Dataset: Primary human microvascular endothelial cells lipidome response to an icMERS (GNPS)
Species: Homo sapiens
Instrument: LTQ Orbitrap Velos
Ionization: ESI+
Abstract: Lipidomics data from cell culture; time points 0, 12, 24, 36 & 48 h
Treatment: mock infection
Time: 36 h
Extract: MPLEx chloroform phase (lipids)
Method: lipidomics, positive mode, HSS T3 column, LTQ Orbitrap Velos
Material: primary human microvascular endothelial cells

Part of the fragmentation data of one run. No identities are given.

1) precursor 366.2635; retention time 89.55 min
strong (>30%): 281.1212 309.0847 322.3291 331.3835 348.3227 349.3961
medium (5-30%): 164.1172 205.9798 219.1791 268.1723 279.1937 289.2091 290.1312 303.6811 306.0100 321.2792 324.9932 326.1920 338.3396 340.0577 350.2620 360.0590

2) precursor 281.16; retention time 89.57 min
strong (>30%): 149.0234 150.0269 151.0283
medium (5-30%): 104.9918 183.9758 198.2043 199.1228 210.2447 252.1509 264.2394

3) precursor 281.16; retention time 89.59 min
strong (>30%): 206.0487 207.0215
medium (5-30%): 149.0863 150.0588 151.0091 205.0929 263.2824 264.3164
weak (<5%): 155.1016 220.9430 223.1077 235.1731 245.2101 246.2887

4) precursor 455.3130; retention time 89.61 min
strong (>30%): 315.2552 395.2705 437.2762 438.3642
medium (5-30%): 125.0339 227.2018 300.3589 301.2795 311.0279 329.2444 340.3231 350.2819 367.2668 370.1411 371.1458 378.9099 397.3414 399.2883 411.7333 412.7249 414.3028 447.4059

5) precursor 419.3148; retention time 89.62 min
strong (>30%): 360.8390
medium (5-30%): 149.0234
weak (<5%): 98.0862 109.9122 126.9518 154.1429 162.1959 233.9457 335.8310 357.8520 398.3642

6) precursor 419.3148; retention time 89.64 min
strong (>30%): 148.9535 261.0659 275.1979 289.0372
medium (5-30%): 113.1550 141.1842 265.3031 279.2242 293.2498 307.2278 358.9781 360.9811 363.2534 377.3042 401.3441 402.2437
weak (<5%): 126.1427 140.0406 226.1011 303.1273 378.4560 410.3018

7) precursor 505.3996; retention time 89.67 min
strong (>30%): 421.4662 445.4261 447.2434 487.5512 488.3575 497.1604
medium (5-30%): 109.1237 221.2326 235.1347 301.1420 349.2564 350.9413 359.2182 370.1305 380.1559 396.2117 418.0317 428.2429 438.8559 446.2000 478.6638 489.5168

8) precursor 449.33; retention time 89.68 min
strong (>30%): 141.1434 142.1487 289.2586 290.2966 291.1567 309.2198
medium (5-30%): 100.1294 143.1778 308.2288 431.4262
weak (<5%): 148.9987 150.1182 151.0830 167.1014 292.1925 335.2611 352.3035 364.4355 368.3773 391.3122 432.3145 433.1854

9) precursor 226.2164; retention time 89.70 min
strong (>30%): 100.0840 141.1075 166.1889 167.2138 180.1487 208.1317 209.2479
medium (5-30%): 58.0433 123.1496 138.1807 142.0998 151.1801 152.1546 164.1425 168.1260 169.9981 184.0635 185.0723 190.0800 192.2060 194.2031 198.0081

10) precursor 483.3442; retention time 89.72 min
strong (>30%): 329.0110 423.2835 465.4277 466.3171 474.9174
medium (5-30%): 171.1009 227.1865 229.1904 284.0514 297.2006 343.3326 346.4285 348.9701 354.2572 366.0060 371.0370 395.1838 398.1935 424.3632 425.3748 442.2600 457.5069

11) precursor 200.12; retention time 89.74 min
strong (>30%): 103.1233 154.1032 183.1897
medium (5-30%): 57.9071 70.0892 116.9650 123.1003 138.1679 142.0856 158.0491 158.9957 160.0949
weak (<5%): 71.0737

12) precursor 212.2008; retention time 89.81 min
strong (>30%): 58.0533 86.1176 141.1472 152.1999 155.1336 179.1579 180.1685 194.2253 195.1489
medium (5-30%): 110.0720 113.0125 124.1670 127.9898 148.1650 153.1958 154.1759 156.1845 169.2211 170.1889 171.0457 177.1238 184.0659

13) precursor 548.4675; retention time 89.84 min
strong (>30%): 530.7525 531.5287
medium (5-30%): 299.2666 306.3001 308.7210 312.2645 313.3387 326.3767 365.2204 381.1353 395.3309 408.0963 417.8441 446.6926 475.5213 485.2112 487.9299 489.1631 490.2936 503.4494 529.7333 540.0072

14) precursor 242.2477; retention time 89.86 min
strong (>30%): 101.1296 143.0169 182.0589 184.1250
medium (5-30%): 183.0352 196.2006 200.1329 224.1561 225.1644
weak (<5%): 71.0634 147.9499 155.0015 165.1041 168.1857 169.1683 180.1631 180.9911 203.1199 208.0857 214.1562 214.9422 226.0920

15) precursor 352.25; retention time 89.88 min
strong (>30%): 147.0855 161.1456 175.1608 220.1862 252.7839 253.8214 270.2430 271.8271 288.8734

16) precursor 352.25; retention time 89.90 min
strong (>30%): 334.3447 335.3702
medium (5-30%): 147.1596 155.0533 164.0581 184.1817 195.2335 239.0625 241.1786 252.1513 252.8164 269.9960 279.0370 282.2846 289.1905 292.3253 293.2472 294.0119 308.3464 309.1605 325.1012
weak (<5%): 307.3427

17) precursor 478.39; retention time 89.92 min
strong (>30%): 419.8532
medium (5-30%): 167.9943 304.9048 322.9149 360.8391
weak (<5%): 91.9083 102.1280 115.9508 144.9013 164.1718 186.0347 211.1225 254.1882 263.9019 318.8721 418.8580 436.8558 443.0178 460.2309

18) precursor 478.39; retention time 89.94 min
strong (>30%): 460.4858 461.3405
medium (5-30%): 155.9155 168.0334 179.1936 251.1430 297.3174 325.3978 360.8807 380.2158 393.4826 395.4791 396.1241 401.1200 418.3076 420.1942 421.0609 433.4626 446.2199 447.4535 457.0484 459.0786

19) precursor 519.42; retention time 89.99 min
strong (>30%): 459.3380 461.1045 501.4892 502.4240
medium (5-30%): 221.7683 237.2625 265.0886 270.1986 282.2839 283.1837 325.1080 379.9446 389.3002 407.3286 414.3425 415.8008 443.4171 463.4954 473.4173 475.3811 483.2630 484.3485

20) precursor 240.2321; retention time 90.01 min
strong (>30%): 141.0617 169.2051 180.1578 181.1237 182.0870 194.1399 223.1841
medium (5-30%): 88.0485 108.1415 140.0696 152.0781 164.2127 170.1515 183.1566 208.1884 213.1162 224.1038 234.1393
weak (<5%): 138.1786 142.1776 176.1762 195.0955

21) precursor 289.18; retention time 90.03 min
strong (>30%): 106.0122 107.1080 229.1471 231.2278 271.2769
medium (5-30%): 70.9785 88.1080 111.1532 146.8951 160.1926 182.1829 188.9462 192.2396 229.9506 247.1809 253.2950 255.1775
weak (<5%): 114.0093 177.1652 231.9462 241.0889 261.0957

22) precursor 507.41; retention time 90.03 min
strong (>30%): 111.0814 127.8728 182.9280 188.0839 201.1208 234.9738 243.0173 255.0726 270.6990 271.1313 282.9740 336.9213 371.1657

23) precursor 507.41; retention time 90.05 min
strong (>30%): 167.9023 224.9327 241.1895 243.0182 351.3714 371.1585 395.2333 447.4268 448.4054 449.1912 450.3192 490.4395
medium (5-30%): 224.2441 253.1049 271.2179 411.3512 422.8355 435.3448 452.0961 461.3070 471.4149 489.3847
